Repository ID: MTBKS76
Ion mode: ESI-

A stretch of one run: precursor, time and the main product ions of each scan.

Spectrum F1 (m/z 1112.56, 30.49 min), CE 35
strong (>30%): 1066.27
weak (<5%): 1048.45

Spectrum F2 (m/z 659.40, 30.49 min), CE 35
strong (>30%): 599.33 600.35
weak (<5%): 613.17

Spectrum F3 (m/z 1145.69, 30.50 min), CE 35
strong (>30%): 1041.37 1098.96 1106.87
medium (5-30%): 945.16 982.27 1047.35 1067.25 1077.63 1081.14 1097.44 1100.45 1107.62 1108.26 1123.47

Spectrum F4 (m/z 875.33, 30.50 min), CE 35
strong (>30%): 727.83 828.72
medium (5-30%): 668.09 710.01
weak (<5%): 625.67

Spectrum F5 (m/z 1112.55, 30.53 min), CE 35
strong (>30%): 1066.25
medium (5-30%): 1048.27

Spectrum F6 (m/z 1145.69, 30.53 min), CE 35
strong (>30%): 1041.17 1106.33 1107.26 1108.37
medium (5-30%): 746.25 944.56 945.43 974.57 975.53 1067.36 1098.83 1099.54 1109.80 1127.65

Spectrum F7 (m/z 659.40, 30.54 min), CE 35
strong (>30%): 599.31 600.27
weak (<5%): 613.03

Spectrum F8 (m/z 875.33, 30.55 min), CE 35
strong (>30%): 727.78 828.75
medium (5-30%): 668.18 710.02 828.04
weak (<5%): 625.69

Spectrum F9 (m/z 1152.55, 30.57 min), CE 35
strong (>30%): 1106.28

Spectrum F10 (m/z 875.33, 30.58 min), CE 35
strong (>30%): 727.83 828.70
medium (5-30%): 625.61 668.10 710.00

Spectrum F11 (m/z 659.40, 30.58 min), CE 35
strong (>30%): 599.31 600.34

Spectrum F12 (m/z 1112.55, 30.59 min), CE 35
strong (>30%): 1066.33
medium (5-30%): 1048.36
